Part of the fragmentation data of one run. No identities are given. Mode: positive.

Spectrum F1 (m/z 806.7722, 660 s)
strong (>30%): 384.009 545.132 645.212 646.195
medium (5-30%): 265.991 385.013 546.172 647.225
weak (<5%): 284.020 385.972 402.026 787.385

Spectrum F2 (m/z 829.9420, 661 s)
strong (>30%): 784.325 785.269
medium (5-30%): 243.980 262.004 541.074 542.056 786.295
weak (<5%): 245.004 361.976 495.050 523.131 750.350 756.366

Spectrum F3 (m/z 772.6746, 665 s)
strong (>30%): 350.029 384.011 511.109 611.214 612.236 645.227
medium (5-30%): 266.009 351.028 385.010 385.974 512.151 545.115 546.142 646.182
weak (<5%): 232.093 267.047 283.956 401.999 613.204 753.240

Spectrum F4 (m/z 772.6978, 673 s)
strong (>30%): 350.052 384.001 611.242 645.221
medium (5-30%): 266.013 350.987 384.998 511.104 512.143 545.117 612.209 646.186
weak (<5%): 231.978 283.972 401.979 513.080 529.192 546.124 613.262 647.197

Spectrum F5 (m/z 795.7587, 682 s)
strong (>30%): 750.342 751.279
medium (5-30%): 243.973 261.998 507.044
weak (<5%): 228.102 245.023 262.965 489.110 506.719 523.145 541.015 722.313 752.203 771.399 784.461 793.269

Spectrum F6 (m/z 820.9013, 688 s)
strong (>30%): 397.984 659.265 660.233
medium (5-30%): 384.004 385.082 398.995 545.083 559.117 560.136 661.226
weak (<5%): 265.971 279.971 297.972 400.008 402.008 546.119

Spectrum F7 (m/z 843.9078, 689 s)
strong (>30%): 798.343 799.291
medium (5-30%): 258.034 262.028 275.899 537.072 541.023 555.090 556.115 800.259
weak (<5%): 243.965 244.952 276.092 276.889 508.696 523.103 554.825 797.388 797.694

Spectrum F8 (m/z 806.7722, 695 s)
strong (>30%): 383.991 545.093 645.234 646.181
medium (5-30%): 265.977 384.957 546.129
weak (<5%): 283.970 385.977 401.968 563.164 647.229

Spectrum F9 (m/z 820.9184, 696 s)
strong (>30%): 397.987 659.238 660.233
medium (5-30%): 280.032 383.981 385.028 398.989 399.945 559.148 560.183 561.129 661.231 662.218 801.308
weak (<5%): 265.908 298.042 544.964 545.216 546.086 747.393

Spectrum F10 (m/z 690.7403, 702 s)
strong (>30%): 350.031 364.034 577.218
medium (5-30%): 232.021 351.014 364.976 463.101 464.052 477.073 578.184 579.220
weak (<5%): 217.991 249.976 352.110 368.013 381.994 478.085

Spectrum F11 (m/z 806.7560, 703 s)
strong (>30%): 383.982 545.118 645.214 646.231
medium (5-30%): 265.989 384.999 546.096 647.206
weak (<5%): 283.987 385.981 401.994 547.125 790.554

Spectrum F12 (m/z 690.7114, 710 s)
strong (>30%): 350.020 364.017 577.228
medium (5-30%): 232.015 351.009 364.998 463.072 464.124 477.101 491.115 578.212
weak (<5%): 250.042 367.918 381.980 492.127 579.227 591.328

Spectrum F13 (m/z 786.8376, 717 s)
strong (>30%): 435.106 707.355
medium (5-30%): 243.985 251.002 262.006 364.044 383.995 393.076 409.123 417.134 453.101 525.132 625.280 626.246 645.282 669.365 671.423 689.453
weak (<5%): 399.096 405.134 646.208 689.037

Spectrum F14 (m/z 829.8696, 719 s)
strong (>30%): 784.342 785.258
medium (5-30%): 244.044 261.966 523.095 541.108 542.128 786.317
weak (<5%): 244.976 262.984 747.465 748.580 756.303

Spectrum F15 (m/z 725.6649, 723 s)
strong (>30%): 435.108 436.105 453.099
medium (5-30%): 405.138 417.129 423.155 454.120 689.412 695.393 707.106 707.403
weak (<5%): 251.045 277.134 341.104 389.148 393.143 395.108 406.130 418.124 424.130 690.422 708.443

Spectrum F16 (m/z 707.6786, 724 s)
strong (>30%): 417.100 435.122 689.392
medium (5-30%): 269.112 377.139 399.145 405.137 406.121 418.053 436.121 453.131 671.340 688.410 690.385
weak (<5%): 265.114 277.077 295.020 349.019 363.175 389.147 454.136 631.390

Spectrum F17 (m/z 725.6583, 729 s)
strong (>30%): 435.096 453.085
medium (5-30%): 405.156 417.137 423.106 436.134 454.126 689.516 695.132 695.394 707.168 707.468 708.475
weak (<5%): 251.028 377.082 393.078 399.074 406.143 418.055 424.133 696.456 706.713

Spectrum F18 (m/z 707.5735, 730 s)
strong (>30%): 417.104 435.100 689.449 705.332
medium (5-30%): 265.096 295.061 305.103 349.075 364.013 365.037 377.073 399.085 405.090 406.127 418.145 434.740 436.105 453.125 592.265 631.186 671.454 690.343

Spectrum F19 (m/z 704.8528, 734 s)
strong (>30%): 364.036 477.132 591.244
medium (5-30%): 232.029 349.995 365.034 382.060 478.136 577.240 592.235 593.252
weak (<5%): 233.033 250.064 351.060 366.027 378.070 495.100 578.210

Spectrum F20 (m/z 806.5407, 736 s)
strong (>30%): 383.990 545.161 645.262 646.204
medium (5-30%): 265.966 385.024 435.092 546.120 647.195 725.417 726.504
weak (<5%): 283.961 385.988 402.001 434.737 436.155 547.085 695.387 724.578 726.125 787.289 788.365

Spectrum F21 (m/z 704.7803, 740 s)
strong (>30%): 364.021 477.120 591.269 592.236
medium (5-30%): 232.045 249.982 350.017 365.008 382.015 478.141 593.209
weak (<5%): 233.023 366.065 378.035 577.203

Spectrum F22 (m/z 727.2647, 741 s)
strong (>30%): 682.346 683.284
medium (5-30%): 210.035 228.051 435.108 453.107
weak (<5%): 436.118 454.088 473.080 569.306

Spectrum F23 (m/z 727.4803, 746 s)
strong (>30%): 682.359
medium (5-30%): 210.021 228.008 435.134 453.115 683.291
weak (<5%): 436.130 454.143 455.100 569.226 684.427 695.293 707.240

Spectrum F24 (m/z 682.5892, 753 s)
strong (>30%): 210.051 228.027 569.210 654.379
medium (5-30%): 210.952 228.994 269.027 294.995 322.866 455.037 471.242 477.366 555.078 570.225 601.616 641.329 647.303 661.863 663.433 664.267 665.288 667.210

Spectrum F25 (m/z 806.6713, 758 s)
strong (>30%): 383.959 545.160 645.235 646.223
medium (5-30%): 265.997 384.980 546.132 647.180 790.538
weak (<5%): 284.058 385.939 401.996 638.387 725.083 725.456 726.318

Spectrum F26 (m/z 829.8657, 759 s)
strong (>30%): 784.302 785.290
medium (5-30%): 244.032 261.999 541.070 542.081 786.270
weak (<5%): 245.017 263.051 495.021 523.049 540.733 756.307 808.430

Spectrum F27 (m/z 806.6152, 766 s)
strong (>30%): 383.992 545.144 645.229 646.232
medium (5-30%): 265.965 384.982 546.129 647.211 725.103 725.476
weak (<5%): 283.935 385.901 401.985 538.061 539.142 563.025 696.412 726.254 726.480 787.108 788.279 790.555

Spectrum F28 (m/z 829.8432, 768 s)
strong (>30%): 784.340 785.293
medium (5-30%): 243.985 261.958 541.051 542.077 603.460 786.321
weak (<5%): 245.058 263.036 495.006 523.066 601.459 757.390 809.916

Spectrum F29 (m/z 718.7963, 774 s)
strong (>30%): 364.055 378.040 591.254 605.273
medium (5-30%): 232.021 246.030 365.039 379.074 382.040 477.082 491.149 492.141 592.283 606.233
weak (<5%): 250.016 366.057 380.083 396.016 478.197 607.287

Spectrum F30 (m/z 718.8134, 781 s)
strong (>30%): 364.026 378.028 491.101 591.257 605.271
medium (5-30%): 231.938 245.966 349.965 365.033 379.053 382.078 477.103 592.201 606.267 686.367
weak (<5%): 366.036 396.145 492.116 607.348 686.034 688.302 701.429

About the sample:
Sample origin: Fungi
Acquired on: amaZon X
Preparation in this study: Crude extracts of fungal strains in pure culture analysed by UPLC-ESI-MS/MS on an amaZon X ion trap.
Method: UPLC-ESI-MS/MS, amaZon X
Setting: root endosphere isolate
Material: crude extract of pure fungal culture
Study: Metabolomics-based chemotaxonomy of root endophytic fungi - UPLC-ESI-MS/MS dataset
